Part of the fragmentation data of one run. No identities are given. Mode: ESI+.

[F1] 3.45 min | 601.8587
m/e = 89.061,97.066,133.085,177.108,188.104,221.137,241.155,250.053,276.158,289.110,298.169,337.103,365.135,398.155,409.056,591.382,593.344,593.854,594.354,599.391,599.884,601.856
rel. int. = 792,187,649,171,231,342,183,159,215,593,163,275,167,203,171,394,728,545,179,243,374,999

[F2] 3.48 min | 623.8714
m/e = 89.058,133.086,142.093,177.114,265.158,287.151,319.092,337.117,344.168,393.972,468.252,584.147,593.330,612.873,612.904,613.871,615.360,615.850,616.365,621.396,622.037,623.867
rel. int. = 714,504,157,377,124,177,128,279,220,177,459,128,498,164,128,154,504,432,275,216,675,999

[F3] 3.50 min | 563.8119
m/e = 89.058,133.085,145.049,188.111,189.083,216.097,221.143,243.158,249.146,324.127,337.104,339.119,351.212,435.393,505.287,546.307,553.323,555.296,555.800,561.288,561.338,562.219
rel. int. = 612,502,539,319,450,235,204,235,779,241,999,272,251,209,429,492,230,324,303,220,466,272

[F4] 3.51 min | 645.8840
m/e = 89.062,133.086,149.061,177.114,181.049,188.024,209.093,277.093,305.143,309.200,331.157,332.153,333.163,335.188,337.106,527.247,626.372,634.889,637.381,643.403,644.330,645.883
rel. int. = 279,312,618,233,112,124,109,121,115,160,197,112,133,182,848,118,133,185,445,312,176,999

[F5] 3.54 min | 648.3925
m/e = 87.045,89.060,133.085,134.091,149.061,155.093,177.112,190.116,199.126,209.084,212.140,221.139,243.150,265.163,315.119,335.186,337.105,337.200,338.107,626.376
rel. int. = 26,67,38,20,97,27,102,27,26,22,23,60,45,20,22,50,999,40,142,32

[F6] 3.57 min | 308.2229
m/e = 83.084,107.048,122.062,123.088,135.083,136.077,137.110,148.077,151.110,175.114,184.039,193.088,223.087,248.077,262.224,290.214,290.860,291.214,297.104,301.124,306.181,308.219
rel. int. = 51,78,61,49,53,74,55,49,63,63,48,63,49,48,114,422,53,127,61,48,76,999

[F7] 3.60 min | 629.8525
m/e = 145.049,151.038,169.051,180.106,182.050,221.010,225.074,233.078,265.139,269.109,313.095,319.148,337.104,342.710,394.218,437.252,454.151,455.245,476.120,619.372,627.352,629.850
rel. int. = 835,648,429,398,281,359,312,312,297,289,336,312,406,351,336,367,343,297,375,476,375,999

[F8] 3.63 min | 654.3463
m/e = 337.106,338.107,339.113,651.868,652.366,654.347
rel. int. = 999,232,41,43,30,103

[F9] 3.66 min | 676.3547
m/e = 145.051,163.077,189.087,210.099,241.883,276.160,307.089,335.184,337.106,338.105,349.203,351.207,365.137,366.141,385.194,409.235,430.189,431.117,449.261,673.883,674.390,676.360
rel. int. = 72,79,33,36,33,39,39,125,538,120,38,35,999,209,53,35,40,34,34,129,137,277

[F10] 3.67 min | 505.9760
m/e = 80.053,89.058,102.066,113.063,124.084,133.085,142.087,144.073,149.060,155.094,165.092,168.116,177.114,178.997,210.082,221.136,261.111,262.042,331.204,387.184,463.252,504.292
rel. int. = 387,476,285,119,221,999,126,126,211,228,146,156,482,163,156,251,143,129,122,163,143,194

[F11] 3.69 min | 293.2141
m/e = 95.086,105.034,127.114,131.085,149.126,155.007,155.110,181.054,185.026,189.124,197.017,203.034,209.159,215.023,226.052,227.089,235.091,271.058,275.202,286.085,291.163,293.213
rel. int. = 943,486,999,721,500,444,500,430,500,555,555,666,555,721,804,610,444,472,597,472,583,763

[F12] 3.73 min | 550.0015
m/e = 80.055,89.059,102.064,124.083,131.091,133.087,161.118,166.093,177.113,181.050,199.127,201.106,211.169,219.141,223.110,233.080,251.160,337.105,338.108,339.113,446.216,526.990
rel. int. = 47,162,49,53,25,108,27,43,148,118,93,27,29,27,26,231,26,999,230,49,44,39

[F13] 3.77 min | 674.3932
m/e = 163.072,249.138,257.129,267.123,290.164,316.127,337.105,338.105,343.159,350.201,363.179,365.138,365.206,383.144,423.216,424.224,425.231,549.239,549.308,550.308,551.309,674.392
rel. int. = 35,27,74,29,33,29,200,34,35,42,31,242,29,31,31,211,74,29,232,28,41,999

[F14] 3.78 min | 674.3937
m/e = 163.076,164.081,211.118,257.129,259.144,291.182,337.106,343.165,351.219,363.181,365.100,365.137,366.148,373.217,385.431,424.226,425.230,439.936,549.314,550.325,551.295,674.391
rel. int. = 66,64,55,89,59,64,228,52,54,54,68,538,89,62,49,169,94,50,213,108,54,999

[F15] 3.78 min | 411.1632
m/e = 134.979,150.053,161.131,163.083,184.134,185.098,209.062,237.153,266.099,288.160,295.160,305.136,318.139,347.204,351.144,357.914,375.217,385.097,391.257,409.251,409.315,411.165
rel. int. = 67,91,73,117,80,75,67,67,70,78,127,78,67,78,143,109,67,73,67,215,86,999

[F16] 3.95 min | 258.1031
m/e = 95.050,105.033,117.093,133.018,157.056,160.990,163.076,164.078,165.075,173.052,177.067,179.002,191.058,197.013,197.083,198.013,206.089,209.070,215.024,216.025,240.128,258.103
rel. int. = 56,399,66,56,68,270,206,289,51,86,81,537,125,879,370,69,134,108,768,113,58,999

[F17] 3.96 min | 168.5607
m/e = 77.041,105.033,106.034,112.025,114.046,115.008,125.130,131.001,133.013,135.053,139.043,145.995,146.996,150.023,157.054,160.990,166.057
rel. int. = 44,999,69,58,58,40,35,38,33,65,84,36,73,40,251,29,325

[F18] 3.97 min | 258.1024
m/e = 105.035,106.038,117.092,133.019,145.070,160.991,163.077,164.078,173.049,179.002,180.005,191.060,197.013,197.083,198.015,206.089,209.066,215.023,216.027,239.127,240.130,258.103
rel. int. = 199,28,40,36,51,146,204,110,29,276,30,84,445,198,35,116,62,450,44,32,32,999

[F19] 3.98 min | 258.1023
m/e = 105.034,106.038,117.000,117.089,133.055,145.070,157.053,160.993,163.076,164.078,173.052,179.002,180.007,191.060,197.013,197.083,206.089,209.068,215.024,216.030,240.131,258.102
rel. int. = 206,24,28,27,18,49,27,147,206,134,32,227,18,45,319,269,163,46,465,39,44,999

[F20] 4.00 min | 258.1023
m/e = 105.034,106.037,117.091,133.019,157.055,160.990,163.072,164.080,177.069,179.002,191.058,197.013,197.085,198.016,206.087,209.066,215.023,218.073,231.085,239.118,240.139,258.102
rel. int. = 471,126,114,76,59,184,340,449,91,324,195,782,360,140,96,122,948,80,85,66,89,999

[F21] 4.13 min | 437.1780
m/e = 117.071,125.059,135.085,149.057,175.108,176.121,177.063,178.088,223.106,224.070,235.132,245.146,265.150,269.061,317.137,377.156,418.246,435.121,435.163,435.237,435.275,437.173
rel. int. = 68,61,61,56,117,56,56,59,78,61,170,76,59,63,71,249,58,125,999,312,274,807

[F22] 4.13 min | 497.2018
m/e = 259.095,260.099,261.110,262.118,317.136,497.202
rel. int. = 999,97,390,45,31,152

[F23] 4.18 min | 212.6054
m/e = 96.089,105.034,105.069,106.032,109.106,119.016,123.122,135.110,137.098,139.043,149.059,150.067,151.065,152.147,153.092,160.062,171.068,171.099,187.033,193.127,193.161,211.097
rel. int. = 71,595,79,66,127,66,84,127,275,66,999,112,135,99,66,71,71,81,81,114,94,89

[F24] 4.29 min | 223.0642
m/e = 81.069,82.018,95.085,121.097,139.111,145.098,153.026,153.956,165.050,175.982,188.976,190.999,192.004,193.231,196.984,202.114,207.046,207.992,208.033,210.016,211.110,219.112
rel. int. = 474,457,355,389,406,406,457,423,406,795,423,999,355,389,576,795,576,389,593,474,372,389

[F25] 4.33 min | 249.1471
m/e = 111.081,115.075,115.111,133.065,133.101,176.143,179.009,197.014,210.974,211.129,215.023,216.033,221.037,227.073,245.077,249.147
rel. int. = 41,84,46,48,41,43,77,57,65,46,98,46,72,67,72,999

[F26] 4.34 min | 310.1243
m/e = 81.069,100.022,109.100,116.016,118.033,125.096,135.116,151.109,166.957,167.957,184.966,197.995,223.020,254.062,265.187,275.201,279.082,280.084,291.191,293.213,308.185,310.126
rel. int. = 40,385,29,266,243,27,43,43,999,36,72,42,214,102,28,69,80,28,43,115,56,282

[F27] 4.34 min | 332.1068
m/e = 105.035,123.112,140.015,140.115,149.036,149.060,150.063,157.123,158.022,158.125,159.035,177.030,195.054,209.064,276.042,285.118,328.031,332.107
rel. int. = 84,22,214,28,24,999,126,28,26,23,23,116,21,21,37,23,21,601

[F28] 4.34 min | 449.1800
m/e = 105.033,124.064,133.104,149.043,177.098,184.076,193.119,197.010,218.151,226.940,240.042,249.089,249.127,259.084,302.072,342.165,352.227,359.091,393.228,447.204,447.280,449.178
rel. int. = 70,40,67,45,51,39,116,60,51,47,39,43,44,47,40,48,53,45,41,41,112,999

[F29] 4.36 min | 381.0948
m/e = 95.048,121.099,127.115,129.089,139.114,155.110,159.121,187.977,215.017,233.078,240.124,251.181,253.080,264.083,277.223,293.083,342.111,345.146,363.218,374.212,379.216,381.090
rel. int. = 47,57,49,51,65,61,53,49,89,144,67,51,53,51,57,75,67,61,49,77,73,999

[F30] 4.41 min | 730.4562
m/e = 150.093,270.132,302.186,313.194,314.197,325.158,343.171,401.907,430.379,445.262,479.276,480.244,480.290,481.291,482.286,521.239,545.354,549.343,605.372,606.390,728.431,730.457
rel. int. = 38,38,46,128,41,44,35,38,40,46,37,50,122,51,39,43,72,39,279,101,67,999

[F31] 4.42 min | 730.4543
m/e = 144.077,149.082,164.083,191.104,225.016,251.099,270.096,313.190,337.105,343.164,385.238,391.239,478.270,480.289,481.285,541.972,605.365,606.375,651.853,669.255,728.444,730.451
rel. int. = 19,17,19,18,19,19,18,67,23,19,20,19,18,89,22,20,94,65,19,20,76,999

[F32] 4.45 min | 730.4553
m/e = 129.070,210.058,253.101,285.053,313.190,346.231,353.098,405.345,415.168,433.084,479.279,480.043,480.295,481.284,485.030,577.078,605.377,606.374,727.297,727.345,728.459,730.456
rel. int. = 86,78,76,86,100,93,138,81,81,83,126,83,114,105,81,86,150,195,83,78,121,999

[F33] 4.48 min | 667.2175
m/e = 149.057,159.081,184.072,249.987,265.917,305.841,327.123,335.979,337.107,338.110,339.107,353.100,353.204,354.103,355.107,368.060,371.158,394.147,455.182,459.029,466.030,647.099
rel. int. = 27,22,21,23,24,28,22,31,421,118,28,999,33,183,66,25,22,25,30,21,21,23

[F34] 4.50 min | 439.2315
m/e = 95.082,108.046,127.072,149.052,155.084,211.082,215.029,232.088,233.083,253.199,378.154,386.193,397.128,399.077,408.115,436.274,436.694,437.144,437.216,437.246,437.275,439.229
rel. int. = 48,51,49,51,43,55,103,52,86,49,48,52,54,62,55,57,57,54,52,66,122,999

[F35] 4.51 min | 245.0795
m/e = 97.066,115.959,138.065,145.024,149.027,150.062,191.049,212.072,221.088,227.079,228.109,228.161,235.067,242.998,245.080
rel. int. = 34,46,62,37,60,46,41,60,34,51,42,53,76,37,999

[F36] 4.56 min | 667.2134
m/e = 131.087,169.103,227.145,234.155,283.145,287.162,335.222,337.105,338.106,339.100,340.116,343.191,347.177,353.100,354.102,429.155,429.182,489.204,492.778,549.235,609.250
rel. int. = 31,29,25,24,22,22,123,999,208,26,24,22,26,823,206,21,29,21,22,47,54

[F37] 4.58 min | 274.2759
m/e = 76.972,85.098,101.003,102.092,106.091,109.106,135.083,136.992,137.011,173.050,185.139,197.016,202.046,215.020,217.123,218.160,238.187,240.092,254.137,255.208,266.114,274.273
rel. int. = 25,19,20,19,26,24,22,17,19,19,18,19,27,19,17,19,34,17,29,35,24,999

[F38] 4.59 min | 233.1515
m/e = 89.906,97.100,105.035,123.108,137.021,145.017,158.018,160.079,163.033,170.996,173.074,173.098,191.063,197.013,201.093,202.037,203.023,209.066,210.191,211.055,215.024,233.152
rel. int. = 91,45,77,50,50,43,47,56,50,41,43,47,70,184,75,48,47,75,41,93,81,999

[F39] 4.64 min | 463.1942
m/e = 121.030,131.051,138.949,219.019,219.073,223.097,259.092,265.133,269.092,291.087,303.198,324.178,347.111,359.217,377.111,392.213,405.027,429.136,430.137,461.175,461.288,463.195
rel. int. = 107,20,21,24,22,28,20,20,24,32,24,63,62,27,20,21,22,58,44,31,66,999

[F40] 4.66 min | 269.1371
m/e = 81.073,83.085,95.087,119.083,125.060,139.108,144.095,153.092,173.132,185.101,191.049,196.047,217.035,228.992,237.051,251.106,251.201,257.138,264.051,264.296,267.156,269.139
rel. int. = 95,129,87,61,105,66,78,68,63,73,56,51,68,53,73,53,83,85,73,53,56,999

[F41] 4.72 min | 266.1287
m/e = 89.022,105.031,114.006,126.972,140.007,145.091,149.010,154.007,163.008,163.074,173.087,182.033,183.030,190.985,191.038,196.061,210.068,213.825,215.020,219.055,237.064,238.099
rel. int. = 337,152,252,163,285,170,218,470,662,152,155,999,237,503,699,166,714,163,196,496,796,918

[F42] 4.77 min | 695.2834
m/e = 97.067,117.073,131.087,154.078,169.103,230.038,230.921,253.155,317.162,335.161,368.021,369.271,379.177,389.219,428.073,455.201,575.235,616.338,620.933,635.268,675.315,695.289
rel. int. = 42,45,89,52,51,46,49,55,64,95,43,51,47,48,53,57,180,54,43,129,54,999

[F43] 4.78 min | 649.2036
m/e = 335.088,335.216,336.095,337.056,337.105,338.107
rel. int. = 189,35,62,39,999,129

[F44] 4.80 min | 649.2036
m/e = 335.088,335.218,336.096,337.105,337.218,338.107,339.107
rel. int. = 105,21,21,999,27,200,22

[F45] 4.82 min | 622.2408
m/e = 133.099,227.129,335.222,336.229,337.105,337.231,338.109,339.112,365.142
rel. int. = 27,28,68,25,999,34,155,25,30

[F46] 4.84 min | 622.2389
m/e = 151.038,161.096,180.092,245.138,268.114,285.096,306.970,335.221,337.105,338.064,338.109,340.178,365.126,366.137,415.237,431.271,540.009,542.019,558.023,559.142,601.339,619.364
rel. int. = 46,41,28,36,26,27,29,55,999,46,241,31,62,32,29,34,26,32,33,26,28,57

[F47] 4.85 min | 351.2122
m/e = 85.064,93.070,97.102,117.068,122.112,125.120,133.093,137.028,149.064,152.070,160.991,191.070,211.156,283.130,289.065,289.206,303.172,309.136,335.218,336.151,349.195,351.216
rel. int. = 114,104,94,83,76,80,121,90,94,97,125,101,118,139,76,94,83,132,76,94,243,999

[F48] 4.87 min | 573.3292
m/e = 123.081,125.098,127.074,135.078,179.101,218.151,227.131,245.139,261.108,324.060,337.105,338.112,365.142,366.139,369.226,387.235,409.046,413.216,437.267,555.313,555.348,571.288
rel. int. = 87,89,50,46,46,55,63,101,513,48,999,206,389,117,50,82,67,96,52,250,97,68

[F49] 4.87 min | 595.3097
m/e = 161.100,163.114,201.021,227.126,231.106,251.132,261.112,293.028,293.222,304.044,307.095,308.096,308.118,355.183,419.215,436.212,452.060,462.244,548.135,593.285,593.332,595.313
rel. int. = 106,137,100,155,100,137,109,103,128,103,696,200,210,121,97,112,100,137,103,179,273,999

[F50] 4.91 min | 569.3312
m/e = 125.095,227.128,229.047,314.168,337.106,365.197,370.123,381.226,409.219,410.208,410.238,469.221,498.812,519.350,534.119,551.337,555.288,555.328,566.377,567.270,567.355,569.336
rel. int. = 110,115,117,103,87,101,78,138,92,106,177,110,80,78,83,80,83,149,103,175,250,999

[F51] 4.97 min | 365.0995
m/e = 93.069,123.080,124.033,146.068,153.025,154.947,173.055,183.069,205.156,210.138,218.111,235.854,238.148,242.144,251.035,258.098,259.091,291.366,354.717,357.889,363.199,365.102
rel. int. = 28,14,12,12,15,18,12,16,12,14,18,18,12,12,19,16,14,12,15,18,30,999

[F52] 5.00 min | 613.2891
m/e = 173.097,232.139,245.072,263.080,275.127,301.094,305.139,328.099,425.183,426.195,427.199,453.176,457.226,471.200,509.260,566.323,599.449,610.359,611.233,611.279,611.319,613.288
rel. int. = 126,84,266,84,86,96,101,99,252,89,123,104,96,141,89,91,86,106,89,168,121,999

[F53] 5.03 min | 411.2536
m/e = 77.038,85.028,95.084,133.079,139.067,142.129,143.104,149.062,163.077,201.060,207.171,239.170,245.048,258.048,330.131,343.057,368.138,368.184,399.086,409.204,409.248,411.254
rel. int. = 88,88,98,101,88,122,91,172,88,98,88,108,91,155,175,95,162,98,125,213,179,999

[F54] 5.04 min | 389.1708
m/e = 105.072,107.088,111.083,121.099,160.994,161.060,166.127,246.163,295.227,315.960,323.085,325.249,336.238,354.244,355.266,371.259,372.191,372.265,373.249,387.229,387.254,389.171
rel. int. = 109,261,155,89,106,89,103,136,96,225,162,208,106,142,149,476,96,238,149,136,261,999

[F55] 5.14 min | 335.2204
m/e = 105.033,145.084,149.059,150.066,187.112,190.090,191.106,193.123,210.827,237.267,245.107,254.988,259.203,263.118,271.092,274.115,301.203,319.207,333.156,333.199,333.242,335.219
rel. int. = 46,27,92,42,15,14,14,15,21,15,14,14,21,20,14,16,25,14,21,27,18,999

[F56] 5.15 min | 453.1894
m/e = 133.103,149.053,155.103,163.080,201.099,211.928,216.980,219.058,291.186,320.097,333.223,334.168,353.197,356.723,367.195,381.119,424.870,434.297,450.281,451.173,451.313,453.192
rel. int. = 73,123,73,98,84,123,81,78,95,101,109,90,182,120,101,87,101,106,76,78,87,999

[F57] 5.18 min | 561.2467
m/e = 89.059,147.123,187.054,213.113,229.148,243.104,247.178,274.194,279.163,279.223,323.157,337.114,337.158,369.223,417.230,421.254,441.204,501.219,523.302,558.295,559.286,561.241
rel. int. = 94,94,159,125,108,102,111,97,94,100,102,154,142,151,159,114,111,296,134,102,111,999

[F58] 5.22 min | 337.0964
m/e = 133.064,144.042,165.067,197.050,221.107,308.129,313.068,319.168,331.212,335.222
rel. int. = 52,52,50,52,68,52,54,74,61,999

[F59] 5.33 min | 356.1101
m/e = 105.033,149.059,160.984,197.013,210.168,215.020,217.065,219.060,267.054,307.161,311.079,356.114
rel. int. = 175,999,28,35,20,38,33,20,51,24,78,422

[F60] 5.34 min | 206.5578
m/e = 77.036,81.031,105.035,106.039,124.086,126.985,143.993,148.084,160.990,161.985,165.114,166.113,168.991,179.003,186.051,195.049,197.012,199.023,200.988,204.054,204.968,205.056
rel. int. = 51,49,999,120,133,51,53,53,113,60,238,71,60,331,98,149,473,58,53,335,53,135

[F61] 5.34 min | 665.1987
m/e = 123.090,149.061,229.073,245.104,314.139,336.690,337.106,337.207,338.108,338.279,348.113,349.200,351.084,351.126,353.079,354.085,355.082,355.217,356.220,373.227,391.241,634.959
rel. int. = 33,104,50,31,36,31,999,62,311,38,77,46,86,67,527,136,44,133,37,381,39,31

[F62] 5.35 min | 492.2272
m/e = 105.033,149.061,150.064,160.992,179.002,197.012,215.023,267.056,334.097,335.100,336.094,371.080,475.106,476.113
rel. int. = 122,221,35,30,61,85,58,43,999,99,28,40,109,32

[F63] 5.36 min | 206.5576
m/e = 77.035,79.052,81.028,83.061,84.046,95.087,105.033,106.040,107.041,115.041,124.086,145.071,147.119,150.988,160.994,165.111,168.997,179.002,186.041,195.052,197.013,204.057
rel. int. = 110,53,73,62,76,56,999,76,59,79,59,73,93,107,211,200,62,197,169,352,473,158

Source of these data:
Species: Homo sapiens
Acquired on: maXis
Run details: material: feces
Project: Danone fermentation study
